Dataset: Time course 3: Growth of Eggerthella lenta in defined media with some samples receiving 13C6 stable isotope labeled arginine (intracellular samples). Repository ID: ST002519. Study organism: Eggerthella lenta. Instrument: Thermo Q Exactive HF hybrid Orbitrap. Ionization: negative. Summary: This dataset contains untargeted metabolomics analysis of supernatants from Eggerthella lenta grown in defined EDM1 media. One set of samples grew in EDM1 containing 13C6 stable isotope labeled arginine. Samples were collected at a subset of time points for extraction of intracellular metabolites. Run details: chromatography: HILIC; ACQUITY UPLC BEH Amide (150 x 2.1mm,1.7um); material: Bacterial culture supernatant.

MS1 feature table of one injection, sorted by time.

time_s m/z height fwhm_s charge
309 130.0510 1.5e5 20 -
310 91.0037 2.6e6 3 -
313 61.9883 1.8e6 3 -
313 130.0509 1.6e5 4 -
317 116.0717 1.2e5 29 -
317 91.0038 3.0e6 4 1
317 130.0510 1.9e5 9 -
317 134.0473 7.9e4 102 -
318 105.9895 5.3e5 24 -
319 118.0510 1.7e5 4 -
320 122.8941 7.2e4 89 -
321 197.8899 2.0e5 121 -
322 61.9883 1.9e6 6 -
323 91.0038 2.7e6 6 -
324 61.9883 2.0e6 4 -
324 118.0510 1.9e5 21 -
324 142.0510 1.9e5 100 -
324 111.0200 1.5e5 124 -
324 102.0197 1.2e5 60 -
328 61.9883 1.8e6 4 -
331 115.9208 2.5e5 16 -
332 61.9883 1.9e6 2 -
332 160.8421 6.9e5 30 -
333 91.0037 2.9e6 10 -
333 130.0510 1.7e5 8 -
333 116.0717 1.4e5 33 -
333 61.9883 1.9e6 3 -
339 61.9883 2.0e6 10 -
340 61.9883 1.9e6 3 -
340 115.9208 2.1e5 40 -
345 105.9895 4.0e5 5 -
345 91.0038 2.6e6 7 -
345 160.8421 9.2e5 13 -
345 102.0197 1.0e5 13 -
346 105.9896 3.9e5 6 -
346 129.9758 7.5e4 102 -
350 91.0038 2.7e6 5 -
350 61.9883 2.1e6 8 -
351 132.8679 5.8e5 60 -
352 61.9883 1.9e6 5 -
355 91.0038 2.7e6 7 -
355 61.9883 2.0e6 6 -
356 146.9660 1.2e6 131 -
356 160.8422 1.2e6 12 -
356 118.0510 1.9e5 41 -
356 130.0510 1.4e5 6 -
356 116.0717 1.4e5 13 -
357 61.9883 2.0e6 3 -
360 61.9883 2.1e6 3 -
361 160.8422 1.4e6 4 -
362 61.9883 2.1e6 3 -
363 91.0037 2.5e6 4 -
363 130.0510 1.3e5 7 -
364 61.9883 2.0e6 4 -
366 91.0037 2.7e6 5 -
368 160.8422 1.7e6 7 -
368 116.0717 1.4e5 10 -
369 130.0874 2.9e5 83 -
372 102.0197 1.0e5 28 -
372 165.0225 1.0e5 72 -
374 61.9883 2.2e6 3 -
375 61.9883 2.1e6 3 -
376 130.0510 1.5e5 16 -
377 91.0037 2.6e6 3 -
377 61.9883 2.2e6 6 -
377 116.0717 1.4e5 6 -
377 129.9758 9.1e4 45 -
380 105.9895 1.6e5 8 -
382 61.9884 1.6e6 5 -
383 91.0037 2.7e6 9 -
383 132.8679 7.7e5 29 -
383 146.9387 4.9e5 9 -
383 191.8552 4.5e5 51 1
383 116.0717 1.5e5 29 -
383 258.9160 9.6e4 115 -
383 190.8587 7.5e4 45 1
384 61.9883 2.0e6 4 -
385 130.0874 2.7e5 32 -
385 185.8658 2.6e5 60 -
385 143.8651 2.5e5 61 -
386 187.8612 4.4e6 61 -
386 189.8582 2.7e6 61 -
386 61.9883 2.0e6 5 -
386 141.8681 4.3e5 51 -
386 118.0510 2.2e5 45 -
386 130.0510 1.4e5 7 -
386 102.0197 1.2e5 14 -
386 119.9470 1.1e5 71 -
388 91.0038 2.7e6 3 -
389 61.9883 2.0e6 3 -
389 146.9387 4.5e5 25 -
391 160.8422 3.2e6 27 -
391 162.8392 3.0e6 34 1
391 91.0038 2.7e6 6 -
391 180.8997 2.3e5 74 -
391 142.0510 1.5e5 53 -
391 161.8425 8.1e4 35 -
392 188.8616 1.2e5 100 -
392 386.8416 1.0e5 79 -
392 116.0356 3.5e5 4 -
394 132.8679 1.2e6 16 -
394 134.8653 9.8e5 34 -
394 136.8631 3.3e5 34 -
394 126.8810 1.7e5 31 -
394 166.8332 1.0e5 28 -
394 128.8781 9.9e4 29 -
394 182.8966 7.1e4 55 -
395 170.8709 2.8e5 36 -
395 158.8468 2.0e5 34 -
395 172.8679 1.8e5 37 -
395 136.9098 1.0e5 76 -
397 160.8422 3.1e6 3 -
397 91.0038 2.5e6 3 -
397 116.0355 5.3e5 6 -
399 258.8191 9.8e4 22 -
400 91.0038 2.5e6 7 -
400 61.9883 1.6e6 8 -
400 255.8225 1.4e6 22 -
400 257.8195 1.3e6 16 -
400 315.8336 6.3e5 14 -
400 317.8305 4.3e5 14 1
400 169.8340 2.7e5 16 -
400 261.8926 2.1e5 15 1
400 297.8693 1.5e5 15 -
400 299.8664 1.5e5 16 -
400 357.8808 1.3e5 11 -
400 321.9038 9.7e4 17 -
400 256.8221 9.5e4 22 -
400 253.8269 7.9e4 22 -
400 316.8331 7.2e4 14 -
400 359.8776 9.8e4 10 1
402 167.8368 2.2e5 32 -
402 319.8272 1.0e5 12 -
403 259.8163 4.4e5 23 -
403 265.8512 3.9e5 32 -
403 219.8455 3.1e5 28 -
403 267.8481 2.5e5 32 -
403 221.8426 2.2e5 28 -
403 171.8316 1.3e5 15 -
403 282.8413 8.9e4 14 -
404 213.8799 3.7e5 46 -
404 215.8769 1.6e5 36 -
405 192.9002 7.3e4 13 -
406 130.0510 1.4e5 18 -
407 99.9259 4.1e5 6 1
407 325.8624 1.7e5 37 -
407 215.8687 9.1e4 23 -
408 98.9393 2.9e5 5 -
408 119.9075 1.4e5 9 -
409 116.9213 8.1e5 5 -
409 115.8977 1.5e5 9 -
409 100.9149 1.1e5 9 -
409 197.8080 1.7e5 22 -
410 165.8945 1.5e5 22 -
411 101.9338 8.0e5 7 -
411 146.9217 1.8e5 18 -
411 378.2037 8.6e4 4 -
411 134.8947 1.5e6 21 -
411 136.8917 4.7e5 10 -
411 216.8539 4.3e5 16 1
411 244.8488 2.1e5 14 -
411 135.8948 1.6e5 21 -
411 100.9528 1.4e5 6 -
411 195.8110 1.3e5 22 -
411 199.8511 1.3e5 21 -
411 201.8591 1.2e5 13 -
411 312.8364 9.3e4 16 -
411 146.9274 9.1e4 17 -
411 115.9158 7.2e4 13 -
412 115.9440 1.9e5 4 -
413 91.0037 2.4e6 3 -
413 163.8975 4.7e5 26 -
414 100.9337 7.4e6 20 -
414 116.9285 2.8e6 19 -
414 99.9259 5.2e5 9 1
414 136.8917 4.6e5 11 -
414 129.9364 1.9e5 47 -
414 130.0509 1.9e5 8 -
414 115.8986 1.7e5 6 -
414 161.9137 1.5e5 24 -
414 294.8311 1.5e5 46 -
414 144.8909 9.6e4 4 -
414 132.9002 8.2e4 19 -
415 101.9338 8.1e5 10 -
415 200.8590 5.0e5 14 -
415 153.8686 2.7e5 19 -
415 119.9076 1.7e5 12 -
415 275.8799 1.1e5 52 -
415 98.9393 4.0e5 22 1
415 155.8657 1.9e5 18 -
415 234.8200 1.6e5 15 -
415 199.8051 9.6e4 22 -
416 116.0355 4.6e5 5 -
416 115.9430 1.5e5 10 1
416 100.9519 1.2e5 8 -
416 144.9553 1.0e5 11 -
417 229.8743 8.7e4 50 -
424 91.0037 2.1e6 4 -
425 192.9288 1.4e5 51 -
427 231.9318 1.1e6 25 -
427 187.9419 2.3e5 26 -
427 177.9032 2.2e5 57 -
427 232.9315 1.1e5 21 -
427 202.9291 7.7e4 48 -
428 91.0037 2.2e6 8 -
428 61.9883 1.3e6 8 -
428 134.8651 1.8e5 17 -
430 99.9259 4.0e5 5 -
430 115.9447 9.7e4 11 -
431 61.9883 1.1e6 7 -
431 335.8913 2.3e5 61 -
433 100.9352 9.5e4 7 -
435 116.9285 2.6e6 16 -
435 91.0037 2.1e6 2 -
436 100.9520 1.3e5 12 -
436 115.9167 7.6e4 5 -
437 142.9290 3.2e5 34 -
437 115.9433 1.7e5 12 1
437 144.9551 1.0e5 11 -
437 115.9159 7.2e4 13 -
438 99.9259 4.4e5 7 1
438 115.8969 1.5e5 13 -
441 244.8488 9.0e4 23 -
442 116.9285 3.0e6 13 -
442 101.9338 7.7e5 18 -
442 98.9393 4.0e5 7 1
442 102.9320 2.0e5 16 -
442 132.9235 2.0e5 29 -
442 114.9341 1.5e5 58 -
442 100.9142 1.0e5 5 -
442 144.8902 8.8e4 6 -
442 130.0509 1.9e5 24 -
442 115.9161 8.3e4 16 -
443 100.9530 1.1e5 15 -
444 115.9208 1.0e7 50 -
444 91.0038 2.1e6 12 -
444 116.9210 1.2e6 7 1
444 145.9237 7.4e5 59 -
444 113.9263 5.5e5 59 -
444 117.9287 3.5e5 57 -
444 117.9191 3.1e5 28 -
444 102.0197 2.4e5 62 -
444 143.9157 8.4e4 34 -
445 144.9235 6.4e6 16 1
445 112.9857 8.8e5 31 -
445 194.9059 7.3e5 55 -
445 223.9087 2.1e5 55 -
445 312.8364 1.5e5 21 1
445 239.9032 1.2e5 43 -
445 195.9059 1.2e5 54 -
445 100.9143 1.1e5 3 -
445 100.9514 1.0e5 7 1
446 285.9087 1.6e5 36 1
446 98.9392 3.5e5 4 -
446 130.0509 1.6e5 6 -
446 100.9155 1.1e5 14 -
446 144.8921 9.3e4 7 -
447 115.8983 1.7e5 7 -
450 116.9211 1.0e6 3 -
450 115.9429 1.6e5 3 -
450 144.9545 9.1e4 3 1
450 134.8947 8.0e5 8 -
450 99.9259 4.1e5 7 -
451 118.9269 9.2e4 58 -
453 98.9393 3.7e5 11 -
453 100.9337 5.8e6 21 -
454 115.9208 8.5e6 5 -
454 144.9235 4.8e6 5 -
454 116.9285 2.9e6 5 1
454 273.8913 1.2e5 41 -
454 61.9883 9.4e5 8 -
454 130.0509 1.4e5 6 -
458 91.0038 1.9e6 5 -
458 117.0194 2.1e6 57 1
458 128.0354 1.3e6 101 -
458 61.9883 4.6e5 6 -
458 192.0667 1.6e5 109 -
458 130.0509 1.4e5 3 -
459 184.9160 7.9e4 64 -
462 144.9235 4.9e6 25 -
462 112.9857 3.0e6 7 1
462 180.9731 2.3e5 9 1
462 132.9235 1.4e5 20 -
462 115.8981 1.3e5 11 -
462 129.0387 8.0e4 90 -
462 248.9606 4.6e5 7 1
462 316.9481 3.5e5 7 1
462 102.0197 2.2e5 9 -
462 384.9357 2.2e5 6 1
462 130.0510 1.8e5 10 -
462 452.9233 1.6e5 5 1
463 394.8910 1.9e5 8 1
463 520.9107 8.0e4 6 -
464 129.9758 2.6e5 21 -
464 326.9036 1.1e5 30 -
465 173.9262 1.1e6 51 -
465 99.9259 3.8e5 7 -
465 174.9262 1.2e5 50 -
466 91.0038 2.4e6 9 -
466 102.0197 1.6e5 9 -
467 129.9364 1.5e5 37 -
467 177.9032 1.3e5 78 -
469 258.9160 1.1e5 125 -
469 61.9883 7.5e5 6 -
473 194.9059 3.2e5 48 -
473 101.9338 3.1e5 4 -
473 89.0245 2.0e5 29 -
473 142.9290 1.7e5 27 -
473 118.0510 1.7e5 18 -
473 136.8917 1.6e5 50 -
473 130.0509 1.4e5 5 -
474 134.8947 5.3e5 10 -
474 115.8983 9.6e4 12 -
475 116.9210 6.4e5 9 -
475 99.9259 4.2e5 7 1
476 101.9338 3.3e5 12 -
476 91.0038 2.6e6 10 -
476 116.9286 2.1e6 28 -
476 112.9857 1.1e6 3 -
476 61.9883 8.4e5 7 -
476 134.8947 4.9e5 38 -
476 98.9393 1.9e5 11 1
476 117.9191 1.8e5 25 -
476 163.8975 1.7e5 79 -
476 130.0509 1.5e5 5 -
476 111.0200 1.3e5 24 -
476 102.0197 1.3e5 16 -
476 132.9235 9.9e4 17 -
476 335.8913 7.8e4 48 -
477 116.0717 9.6e4 15 -
478 116.9210 6.0e5 11 -
478 99.9259 3.9e5 3 1
478 129.9758 1.8e5 6 -
479 229.9011 7.2e4 93 -
481 61.9883 8.7e5 5 -
481 116.0717 1.1e5 6 -
482 99.9259 3.8e5 7 -
484 129.9758 1.7e5 4 -
484 115.9432 7.8e4 4 -
486 130.0510 1.4e5 9 -
486 91.0038 2.5e6 4 -
486 61.9883 8.9e5 7 -
489 99.9259 3.2e5 4 -
491 99.9259 3.1e5 4 -
491 89.0245 1.6e5 8 -
492 116.9210 4.0e5 10 -
492 129.9758 2.3e5 8 -
494 130.0510 1.3e5 4 -
495 112.9857 1.1e6 115 -
495 111.0200 1.4e5 15 -
496 91.0038 2.5e6 5 -
496 61.9883 1.0e6 6 -
500 61.9883 9.4e5 5 -
501 231.9318 1.5e6 51 -
501 129.9758 2.2e5 17 -
501 118.0510 1.9e5 45 -
501 102.0197 1.3e5 15 -
503 232.9315 1.5e5 47 1
503 299.9193 7.8e4 50 -
504 116.9210 3.1e5 10 -
504 229.9374 8.3e4 50 -
504 91.0038 2.7e6 17 -
504 130.0874 2.3e5 59 -
504 130.0510 1.6e5 14 -
505 89.0245 1.7e5 17 -
509 91.0038 2.5e6 6 -
509 61.9883 1.0e6 8 -
511 116.9210 3.2e5 14 -
514 130.0509 1.2e5 3 -
515 343.9951 3.7e5 4 1
515 187.9419 3.1e5 47 -
515 213.8799 1.8e5 75 -
515 89.0245 1.6e5 18 -
515 255.8224 7.9e4 13 -
515 257.8194 7.7e4 16 -
517 113.9263 1.3e5 19 -
518 104.0354 7.8e4 22 -
521 91.0037 2.6e6 8 -
521 129.9758 2.4e5 15 -
522 61.9883 1.0e6 6 -
522 130.0510 1.5e5 7 -
528 102.0197 1.2e5 8 -
530 61.9883 9.8e5 2 -
531 61.9883 1.1e6 8 -
531 116.9210 2.9e5 11 -
532 129.9758 2.3e5 8 -
532 130.0509 1.6e5 15 -
533 91.0037 2.6e6 8 -
536 61.9882 1.0e6 5 -
536 114.9341 7.2e4 46 -
537 91.0037 2.6e6 5 -
537 61.9883 8.7e5 9 -
538 119.9470 8.7e4 94 -
541 91.0037 2.5e6 5 -
546 130.0509 1.4e5 4 -
547 113.9263 1.3e5 40 -
548 91.0037 2.7e6 5 -
548 201.9062 8.5e4 112 -
549 146.9660 1.8e6 94 -
549 116.9210 2.8e5 10 -
